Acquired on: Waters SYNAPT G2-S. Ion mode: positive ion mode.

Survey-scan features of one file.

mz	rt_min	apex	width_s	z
203.106	2.80	9.6e2	52	-
109.102	2.80	8.4e2	49	-
159.117	2.80	8.2e2	36	-
219.101	2.86	2.1e3	42	-
194.118	2.86	1.9e3	12	-
337.162	2.86	1.8e3	32	-
133.101	2.86	1.2e3	66	-
417.115	2.86	9.7e2	37	-
201.053	2.86	7.2e2	33	-
161.096	2.94	1.6e3	37	-
301.074	2.94	7.6e2	77	-
299.089	2.94	7.6e2	42	-
201.124	3.00	1.1e3	32	-
253.141	3.00	1.0e3	52	-
182.058	3.00	9.0e2	24	-
303.087	3.00	6.0e2	28	-
217.084	3.08	1.6e3	50	-
475.118	3.08	9.0e2	25	-
163.112	3.08	5.9e2	85	-
374.253	3.14	1.3e3	28	-
175.112	3.14	7.3e2	57	-
352.210	3.14	7.1e2	52	-
406.117	3.14	6.4e2	33	-
181.071	3.14	4.1e2	57	-
253.105	3.22	2.1e3	32	-
233.013	3.22	2.0e3	53	-
287.147	3.22	1.4e3	33	-
279.120	3.22	1.1e3	52	-
277.070	3.28	2.1e3	37	-
317.102	3.28	8.1e2	32	-
214.918	3.28	6.8e2	57	-
447.196	3.33	1.9e3	25	-
229.141	3.33	1.6e3	25	-
401.113	3.33	6.3e2	28	-
209.079	3.41	2.2e3	24	-
429.185	3.41	2.1e3	33	-
435.128	3.41	2.0e3	17	-
177.031	3.41	1.7e3	37	-
319.116	3.41	1.2e3	50	-
321.129	3.41	4.3e2	48	-
147.077	3.47	2.2e3	20	-
149.060	3.47	1.9e3	17	-
126.971	3.47	1.5e3	69	-
110.976	3.47	1.1e3	21	-
271.092	3.47	8.7e2	25	-
493.169	3.47	7.1e2	28	-
115.039	3.47	7.0e2	52	-
379.100	3.47	6.8e2	33	-
221.154	3.47	6.2e2	61	-
121.101	3.47	5.9e2	32	-
239.125	3.47	4.7e2	25	-
401.140	3.55	1.7e3	21	-
245.082	3.55	6.7e2	60	-
201.054	3.55	6.0e2	28	-
431.189	3.55	6.0e2	48	-
173.097	3.55	5.9e2	57	-
165.055	3.61	2.2e3	25	-
255.120	3.61	2.2e3	25	-
505.128	3.61	1.6e3	20	-
417.113	3.61	1.4e3	15	-
239.090	3.61	9.2e2	12	-
205.122	3.61	6.3e2	73	-
304.118	3.61	6.0e2	44	-
243.100	3.61	3.4e2	25	-
189.091	3.69	1.7e3	20	-
305.099	3.69	1.6e3	24	-
455.188	3.69	8.6e2	69	-
271.151	3.75	1.8e3	33	-
423.125	3.75	1.8e3	20	-
410.146	3.75	1.3e3	60	-
443.154	3.75	1.2e3	25	-
408.134	3.75	1.1e3	32	-
219.137	3.75	5.2e2	45	-
273.075	3.81	1.8e3	17	-
445.110	3.81	1.5e3	23	-
116.976	3.81	4.5e2	121	-
461.103	3.88	1.6e3	15	-
136.931	3.88	1.3e3	178	-
471.182	3.94	2.3e3	12	-
377.082	3.94	1.5e3	16	-
207.982	3.94	1.3e3	13	-
279.118	3.94	4.2e2	37	-
263.126	3.94	4.0e2	53	-
487.123	3.94	3.2e2	32	-
291.121	4.02	1.3e3	81	-
345.148	4.02	1.3e3	20	-
451.191	4.02	1.3e3	28	-
142.966	4.02	8.1e2	169	-
167.107	4.08	1.4e3	13	-
102.013	4.08	8.8e2	190	-
455.192	4.08	7.9e2	32	-
523.252	4.08	5.5e2	28	-
247.133	4.16	1.7e3	20	-
232.996	4.16	1.4e3	24	-
223.131	4.16	8.6e2	57	-
196.976	4.16	5.8e2	25	-
109.102	4.16	5.7e2	32	-
331.116	4.16	5.2e2	41	-
229.156	4.16	4.3e2	36	-
209.115	4.22	1.9e3	25	-
469.202	4.22	1.5e3	40	-
206.085	4.22	1.2e3	33	-
159.117	4.22	1.1e3	24	-
435.124	4.22	8.3e2	20	-
317.135	4.22	7.9e2	28	-
281.136	4.22	4.7e2	37	-
239.086	4.22	3.8e2	64	-
110.976	4.22	3.3e2	45	-
451.154	4.28	2.2e3	24	1
149.132	4.28	1.7e3	12	-
195.137	4.28	1.3e3	12	-
387.160	4.28	1.2e3	28	-
268.095	4.28	7.6e2	65	-
283.115	4.28	7.1e2	37	-
271.095	4.28	5.0e2	40	-
163.075	4.36	1.5e3	25	-
233.153	4.36	1.5e3	32	-
203.070	4.36	1.3e3	20	-
370.107	4.36	1.1e3	17	-
223.573	4.36	8.7e2	17	-
309.166	4.36	7.9e2	20	-
140.068	4.41	2.1e3	272	-
301.160	4.41	1.7e3	20	-
147.117	4.41	1.4e3	16	-
275.124	4.41	1.3e3	28	-
157.101	4.41	8.0e2	24	-
247.889	4.41	4.8e2	20	-
207.986	4.41	3.8e2	76	-
220.111	4.49	3.1e2	41	-
411.160	4.55	2.0e3	16	-
405.113	4.55	1.2e3	28	-
433.148	4.55	1.1e3	21	-
286.108	4.55	5.4e2	21	-
219.101	4.55	3.9e2	15	-
143.085	4.55	3.8e2	33	-
239.957	4.55	3.8e2	72	-
103.009	4.55	1.8e2	31	-
191.143	4.63	1.6e3	28	-
486.232	4.63	1.4e3	20	-
229.086	4.63	9.4e2	15	-
357.843	4.63	4.4e2	20	-
161.060	4.63	4.2e2	72	-
231.102	4.63	4.2e2	40	-
245.894	4.69	2.2e3	84	-
457.202	4.69	1.4e3	15	-
130.967	4.69	1.3e3	158	-
125.986	4.69	1.2e3	199	-
151.922	4.69	1.2e3	101	-
214.917	4.69	9.5e2	97	-
156.890	4.69	5.5e2	121	-
237.110	4.69	4.7e2	31	-
309.084	4.69	4.6e2	33	-
149.907	4.69	4.2e2	76	-
138.991	4.69	3.5e2	64	-
192.921	4.69	3.5e2	51	-
392.128	4.75	1.0e3	20	-
465.170	4.75	2.9e2	28	-
370.222	4.82	1.3e3	20	-
467.187	4.82	1.1e3	25	-
349.094	4.82	6.7e2	31	-
321.143	4.82	5.6e2	28	-
427.156	4.82	4.3e2	20	-
117.960	4.82	4.1e2	136	-
279.863	4.82	3.7e2	76	-
209.116	4.88	2.0e3	16	-
195.065	4.88	1.8e3	13	-
289.103	4.88	1.5e3	21	-
401.175	4.88	1.1e3	12	-
180.102	4.88	1.0e3	25	-
131.086	4.88	9.8e2	16	-
181.932	4.88	8.6e2	104	-
263.089	4.88	7.2e2	28	-
199.180	4.88	4.4e2	84	-
173.096	4.88	4.0e2	43	-
179.918	4.88	3.9e2	76	-
193.916	4.88	3.7e2	68	-
243.898	4.88	3.6e2	28	-
139.007	4.88	3.1e2	68	-
307.859	4.88	2.4e2	25	-
156.975	4.88	2.3e2	40	-
253.142	4.96	1.6e3	21	-
293.139	4.96	1.5e3	44	-
158.961	4.96	9.5e2	141	-
138.964	4.96	8.3e2	72	-
493.166	4.96	7.3e2	16	-
141.959	4.96	6.6e2	157	-
316.211	4.96	4.8e2	25	-
317.146	4.96	4.2e2	21	-
150.914	4.96	4.1e2	76	-
191.931	4.96	3.4e2	59	-
233.080	4.96	3.0e2	40	-
149.024	5.02	1.6e3	33	-
407.129	5.02	1.4e3	20	-
124.956	5.02	3.4e2	68	-
130.009	5.02	3.4e2	44	-
134.942	5.02	3.2e2	56	-
192.929	5.02	3.1e2	72	-
305.151	5.02	2.9e2	33	-
299.125	5.10	1.8e3	36	-
423.126	5.10	1.5e3	28	-
455.186	5.10	1.3e3	35	-
363.103	5.10	1.3e3	16	-
133.065	5.10	1.2e3	23	-
236.938	5.10	1.0e3	169	-
159.957	5.10	7.2e2	161	-
227.883	5.10	5.6e2	84	-
166.959	5.10	5.5e2	44	-
191.070	5.10	4.7e2	28	-
184.885	5.10	4.5e2	79	-
149.059	5.10	4.4e2	28	-
103.956	5.10	3.7e2	72	-
251.899	5.10	3.5e2	56	-
210.939	5.10	2.3e2	44	-
475.118	5.15	1.6e3	28	-
218.928	5.15	1.5e3	141	-
112.956	5.15	1.4e3	181	-
192.948	5.15	1.0e3	121	-
114.971	5.15	8.9e2	36	-
187.112	5.15	3.8e2	43	-
445.103	5.15	2.8e2	36	-
112.967	5.15	2.6e2	31	-
223.094	5.21	2.2e3	28	-
229.121	5.21	2.0e3	15	-
425.140	5.21	1.9e3	31	1
239.059	5.21	1.9e3	20	-
167.917	5.21	1.6e3	141	-
405.113	5.21	1.0e3	31	-
175.075	5.21	9.8e2	12	-
147.080	5.21	5.1e2	23	-
135.992	5.21	3.9e2	77	-
223.907	5.21	3.6e2	76	-
431.128	5.21	2.7e2	23	-
141.018	5.21	2.3e2	20	-
117.935	5.29	9.2e2	169	-
209.939	5.29	9.2e2	101	-
115.054	5.29	8.0e2	12	-
331.209	5.29	6.1e2	28	-
266.914	5.29	4.1e2	48	-
247.893	5.29	3.8e2	44	-
207.109	5.29	3.8e2	53	-
288.921	5.29	3.5e2	64	-
179.067	5.29	3.1e2	23	-
309.081	5.29	2.7e2	36	-
152.981	5.29	2.7e2	33	-
473.197	5.35	2.2e3	28	-
191.940	5.35	1.8e3	92	-
159.077	5.35	1.5e3	23	-
269.910	5.35	8.7e2	144	-
225.146	5.35	5.8e2	25	-
270.907	5.35	4.6e2	76	-
250.899	5.43	1.4e3	92	-
209.928	5.43	6.6e2	76	-
286.921	5.43	6.0e2	124	-
237.934	5.43	4.7e2	23	-
208.943	5.49	1.7e3	89	-
144.992	5.49	1.0e3	192	-
373.146	5.49	9.5e2	23	-
246.895	5.49	3.7e2	64	-
197.916	5.49	3.5e2	81	-
287.090	5.56	1.3e3	20	-
309.936	5.56	7.4e2	153	-
174.128	5.56	3.3e2	15	-
447.126	5.62	6.9e2	33	-
269.135	5.68	1.6e3	20	-
311.145	5.68	1.4e3	16	-
363.103	5.76	1.4e3	45	-
179.070	5.76	1.3e3	25	-
221.116	5.76	1.3e3	24	-
221.080	5.76	1.1e3	61	-
110.009	5.76	5.0e2	40	-
167.070	5.76	5.0e2	25	-
299.089	5.76	3.8e2	53	-
185.132	5.82	2.2e3	33	-
203.106	5.82	1.9e3	20	-
467.188	5.82	1.9e3	40	-
196.976	5.82	1.7e3	25	-
205.085	5.82	1.2e3	40	-
475.119	5.82	1.1e3	29	-
209.115	5.82	9.7e2	36	-
414.269	5.82	5.6e2	28	-
154.966	5.82	5.1e2	28	-
261.129	5.82	4.9e2	45	-
223.097	5.90	2.2e3	20	-
479.151	5.90	2.2e3	25	-
217.121	5.90	1.5e3	86	-
461.142	5.90	1.2e3	24	-
225.110	5.90	1.1e3	25	-
383.131	5.90	8.3e2	36	-
175.075	5.90	7.8e2	22	-
147.044	5.90	7.2e2	29	-
449.140	5.90	6.5e2	17	-
277.107	5.90	5.8e2	24	-
279.157	5.96	2.0e3	20	-
472.217	5.96	1.1e3	24	-
241.075	5.96	6.9e2	25	-
344.153	5.96	6.6e2	29	-
429.141	5.96	5.2e2	25	-
107.086	6.04	2.1e3	32	-
149.133	6.04	1.1e3	95	-
236.168	6.04	9.7e2	37	-
271.095	6.04	5.3e2	29	-
191.072	6.04	5.0e2	24	-
322.199	6.10	2.2e3	37	-
365.231	6.10	1.9e3	20	-
299.200	6.10	1.9e3	91	-
203.069	6.10	1.4e3	66	-
219.138	6.10	1.4e3	66	-
145.065	6.10	1.4e3	20	-
147.080	6.10	1.3e3	44	-
187.111	6.10	8.2e2	61	-
161.096	6.16	1.7e3	34	-
189.090	6.16	1.7e3	41	-
551.278	6.16	1.5e3	44	-
185.116	6.16	7.7e2	54	-
239.087	6.16	6.2e2	20	-
195.138	6.24	2.2e3	20	-
433.143	6.24	1.5e3	32	-
305.137	6.24	1.4e3	29	-
429.171	6.24	1.4e3	24	-
475.155	6.24	1.0e3	32	-
310.140	6.30	2.2e3	29	1
383.166	6.30	2.0e3	32	-
171.117	6.30	2.0e3	74	-
259.132	6.30	1.8e3	20	-
197.132	6.30	1.7e3	25	-
119.086	6.30	1.6e3	74	-
109.101	6.30	1.6e3	78	-
555.272	6.30	9.2e2	32	-
233.154	6.30	7.3e2	32	-
283.151	6.38	2.2e3	29	-
327.176	6.38	1.6e3	24	-
289.215	6.38	1.5e3	54	-
317.136	6.38	1.3e3	49	-
401.212	6.38	1.2e3	32	-
525.230	6.38	1.2e3	49	-
331.189	6.38	9.3e2	54	-
549.195	6.38	8.1e2	29	-
351.178	6.38	7.2e2	54	-
509.272	6.44	2.2e3	49	-
180.102	6.44	2.1e3	29	-
349.198	6.44	2.1e3	25	-
229.158	6.44	2.1e3	41	-
205.122	6.44	2.0e3	51	-
305.173	6.44	1.9e3	41	-
381.189	6.44	1.6e3	34	-
323.146	6.44	1.6e3	29	-
187.148	6.44	1.4e3	58	-
273.184	6.44	1.1e3	54	-
307.152	6.44	1.1e3	58	-
163.112	6.44	9.1e2	58	-
170.997	6.44	7.1e2	61	-
152.986	6.44	6.6e2	70	-
191.106	6.52	2.1e3	41	-
135.117	6.52	2.0e3	54	-
427.194	6.52	1.5e3	37	-
345.166	6.52	1.3e3	32	-
177.127	6.52	1.3e3	61	-
551.241	6.52	1.1e3	34	-
337.161	6.52	1.0e3	29	-
333.168	6.52	8.3e2	44	-
395.241	6.52	8.2e2	46	-
135.081	6.52	7.9e2	83	-
121.065	6.52	6.9e2	71	-
553.258	6.58	2.2e3	25	-
511.249	6.58	2.1e3	29	-
231.137	6.58	1.5e3	49	-
467.185	6.58	1.5e3	24	-
463.193	6.58	1.4e3	32	-
249.146	6.58	1.3e3	29	-
411.198	6.58	1.2e3	29	-
335.183	6.58	9.8e2	44	-
507.219	6.58	5.8e2	44	-
263.162	6.64	1.8e3	42	-
189.164	6.64	1.5e3	37	-
339.178	6.64	1.1e3	46	-
173.133	6.72	2.1e3	17	-
118.065	6.72	2.0e3	70	-
301.216	6.72	1.9e3	20	-
175.112	6.72	1.9e3	42	-
354.134	6.72	1.8e3	22	-
235.169	6.72	1.8e3	25	-
221.153	6.72	1.7e3	66	-
309.167	6.72	1.5e3	70	-
215.179	6.72	1.2e3	29	-
249.184	6.72	1.1e3	51	-
521.269	6.72	9.9e2	41	-
307.188	6.72	9.7e2	29	-
509.234	6.72	9.3e2	61	-
377.229	6.72	8.1e2	29	-
287.163	6.72	7.7e2	29	-
539.281	6.72	7.3e2	33	-
277.177	6.72	7.1e2	37	-
375.213	6.72	6.1e2	42	-
199.148	6.78	2.2e3	36	-
465.208	6.78	2.0e3	25	-
487.228	6.78	1.7e3	20	-
175.148	6.78	1.6e3	49	-
517.237	6.78	1.5e3	32	-
283.170	6.78	1.1e3	32	-
393.224	6.78	8.5e2	58	-
